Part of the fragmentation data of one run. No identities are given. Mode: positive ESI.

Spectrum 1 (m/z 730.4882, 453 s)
{"peaks": [[57.0707, 2], [74.0970, 100], [147.1855, 16], [183.1622, 85], [185.1591, 16], [292.2282, 5], [294.2260, 3], [303.3251, 3], [401.2920, 4], [403.2924, 3], [720.4846, 2]]}

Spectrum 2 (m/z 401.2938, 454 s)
{"peaks": [[57.0708, 3], [74.0970, 100], [107.0853, 2], [147.1857, 4], [183.1629, 12], [218.0123, 10], [303.3317, 3]]}

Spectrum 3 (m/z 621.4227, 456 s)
{"peaks": [[57.0704, 3], [74.0971, 100], [147.1853, 10], [183.1621, 49], [185.1598, 15], [218.1324, 11], [489.5786, 2]]}

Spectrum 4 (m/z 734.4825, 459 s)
{"peaks": [[74.0971, 100], [75.1005, 4], [102.9545, 4], [113.8911, 4], [130.1349, 4], [147.1853, 13], [183.1622, 45], [185.1593, 43], [294.2241, 6], [351.8521, 5], [359.1082, 4], [395.0017, 4], [465.1659, 4], [583.0768, 4]]}

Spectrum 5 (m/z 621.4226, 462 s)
{"peaks": [[74.0971, 100], [87.0802, 3], [147.1856, 9], [183.1624, 51], [185.1592, 14], [218.1165, 12], [218.1424, 7], [247.7915, 3], [266.9690, 3], [303.3319, 6], [425.7477, 3], [444.6918, 3]]}

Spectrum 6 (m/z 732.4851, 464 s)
{"peaks": [[74.0970, 100], [147.1856, 12], [183.1622, 59], [184.1643, 3], [185.1591, 35], [222.9740, 6], [222.9960, 4], [288.0979, 4], [548.3430, 3]]}

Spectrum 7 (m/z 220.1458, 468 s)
{"peaks": [[128.9507, 4], [146.9618, 3], [163.0753, 11], [177.0916, 3], [205.1222, 100], [220.1465, 58]]}

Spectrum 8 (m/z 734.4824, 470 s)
{"peaks": [[74.0970, 100], [147.1850, 11], [183.1622, 57], [185.1593, 49], [421.1469, 4], [559.8097, 4]]}

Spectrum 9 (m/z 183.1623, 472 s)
{"peaks": [[56.9429, 15], [57.0707, 9], [72.9377, 26], [74.0970, 67], [90.9483, 11], [97.9694, 11], [102.9485, 6], [113.9639, 100], [131.9743, 53], [132.9585, 7], [141.9588, 15], [155.9749, 18], [159.9691, 25], [177.9570, 10]]}

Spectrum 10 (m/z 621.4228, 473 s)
{"peaks": [[74.0970, 100], [147.1863, 8], [183.1624, 46], [185.1594, 12], [217.9057, 13], [263.9294, 2], [303.3205, 3]]}

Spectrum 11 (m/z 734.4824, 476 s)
{"peaks": [[57.0704, 4], [74.0970, 100], [122.9854, 4], [147.1855, 8], [183.1623, 46], [185.1592, 47], [223.9189, 7], [223.9390, 5], [403.9580, 5], [559.8564, 4]]}

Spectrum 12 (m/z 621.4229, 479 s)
{"peaks": [[74.0970, 100], [147.1856, 9], [183.1622, 51], [185.1598, 13]]}

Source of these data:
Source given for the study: environmental samples
Acquired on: Q Exactive
Material: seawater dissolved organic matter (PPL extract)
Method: LC-MS/MS positive mode, Q Exactive
Setting: shipboard incubation experiment
Project: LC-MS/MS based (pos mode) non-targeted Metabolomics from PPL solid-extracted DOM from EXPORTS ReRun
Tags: dom, EXPORTS, Marine Metabolomics
